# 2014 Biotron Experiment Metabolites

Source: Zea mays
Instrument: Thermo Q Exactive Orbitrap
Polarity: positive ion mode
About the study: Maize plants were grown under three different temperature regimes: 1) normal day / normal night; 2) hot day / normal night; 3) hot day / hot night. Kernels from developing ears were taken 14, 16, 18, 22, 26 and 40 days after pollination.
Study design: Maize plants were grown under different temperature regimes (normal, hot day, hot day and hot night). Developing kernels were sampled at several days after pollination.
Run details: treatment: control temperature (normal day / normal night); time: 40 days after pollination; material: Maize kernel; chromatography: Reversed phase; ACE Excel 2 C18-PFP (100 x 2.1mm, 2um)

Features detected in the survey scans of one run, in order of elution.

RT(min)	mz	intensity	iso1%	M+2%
0.70	294.867	1.6e5	-	-
0.70	186.932	9.4e4	-	-
0.71	252.883	5.1e5	-	-
0.71	404.827	4.3e5	14	41
0.71	98.001	2.7e5	-	-
0.71	352.816	2.6e5	-	-
0.71	268.855	1.8e5	-	-
0.71	472.816	1.6e5	22	41
0.71	202.910	1.1e5	-	-
0.71	556.777	8.4e4	-	-
0.71	254.881	7.8e4	-	-
0.71	324.861	7.7e4	-	-
0.71	336.843	7.2e5	6	20
0.71	488.791	3.5e5	15	46
0.71	420.805	2.8e5	-	-
0.71	223.025	1.8e5	-	-
0.71	572.751	1.7e5	-	-
0.71	504.767	1.6e5	-	-
0.71	185.069	1.3e5	-	-
0.71	336.144	8.6e4	-	-
0.71	354.815	8.2e4	-	-
0.71	588.728	8.1e4	-	-
0.71	228.909	7.9e4	-	-
0.71	656.713	7.8e4	-	-
0.71	574.749	7.8e4	-	-
0.71	260.897	7.3e4	-	-
0.71	520.740	6.8e4	-	-
0.72	626.693	3.9e5	-	-
0.72	426.823	3.7e5	-	-
0.72	546.727	2.4e5	-	-
0.72	126.921	2.4e5	-	-
0.72	628.691	2.2e5	-	-
0.72	462.767	2.1e5	-	-
0.72	298.187	2.0e5	15	-
0.72	694.682	1.7e5	-	-
0.72	594.746	1.6e5	-	-
0.72	710.656	1.4e5	-	-
0.72	230.905	1.3e5	-	-
0.72	512.782	1.3e5	-	-
0.72	678.707	1.0e5	-	-
